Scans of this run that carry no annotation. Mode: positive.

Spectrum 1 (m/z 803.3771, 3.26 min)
+++ (above 40% of base peak): 803.3751 668.2855 686.2938 415.2519 472.2717. ++ (10-40%): 687.2921 555.2041 669.2879 559.3080 424.2124.

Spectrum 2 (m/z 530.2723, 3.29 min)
+++ (above 40% of base peak): 530.2704. ++ (10-40%): 215.1366 120.0803 229.1546 116.0713 300.1669 268.1425 401.2047 229.1197 136.0762.

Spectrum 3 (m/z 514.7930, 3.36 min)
+++ (above 40% of base peak): 514.7955. ++ (10-40%): 215.1393 229.1541 506.2695 286.1754 458.7535 110.0718 391.7375 201.1227 136.0749.

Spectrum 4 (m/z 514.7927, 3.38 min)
+++ (above 40% of base peak): 514.7942. ++ (10-40%): 458.2480 229.1566 120.0807 116.0714 86.0995 187.1418 157.1342 215.1407 286.1372.

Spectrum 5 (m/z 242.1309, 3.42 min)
+++ (above 40% of base peak): 116.0630 115.0561 168.0568. ++ (10-40%): 151.0300 133.0938 170.0574 117.0630 169.0604 143.0632 131.0717.

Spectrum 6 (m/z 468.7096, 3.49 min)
+++ (above 40% of base peak): 159.0927 170.0598 129.1030. ++ (10-40%): 460.1959 190.0681 260.1973 240.1339 285.0860 130.0652 400.1123.

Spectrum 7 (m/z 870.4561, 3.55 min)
+++ (above 40% of base peak): 628.3300 870.4637. ++ (10-40%): 398.1716 739.3628 740.3574 640.3015 629.3260 721.3493 497.2297. + (below 10%): 359.2282.

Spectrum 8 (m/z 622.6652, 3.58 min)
+++ (above 40% of base peak): 323.1693 136.0781 215.1080 342.2035 227.1032 574.2828 199.1814 573.8093 356.1700 413.2721.

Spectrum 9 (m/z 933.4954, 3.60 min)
+++ (above 40% of base peak): 933.4908. ++ (10-40%): 686.3292 880.0819 901.8892. + (below 10%): 931.4174 930.4458 778.7639 888.1251 244.1330 503.2738.

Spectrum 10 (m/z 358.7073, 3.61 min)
+++ (above 40% of base peak): 173.1279 254.1596. ++ (10-40%): 259.1531 185.1029 86.0993 116.0726 263.1389 237.1422 216.1202 174.1306.

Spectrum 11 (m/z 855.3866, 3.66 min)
+++ (above 40% of base peak): 855.3854. ++ (10-40%): 741.3437 531.2101 736.3479 239.0993. + (below 10%): 293.1089 737.3345 492.7320 736.8370 742.3303.

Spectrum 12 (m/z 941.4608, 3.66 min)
+++ (above 40% of base peak): 741.3460 941.4600 742.3464. ++ (10-40%): 503.2523 374.2142 703.3802 211.1422 760.3962 411.2570 531.2004.

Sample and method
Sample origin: Homo sapiens
Mass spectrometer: maXis
Extract: ethyl acetate and methanol
Method: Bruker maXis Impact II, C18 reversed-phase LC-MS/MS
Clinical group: cystic fibrosis
Material: sputum
Dataset: Longitudinal CF Sputum Samples
Keywords: Cystic Fibrosis
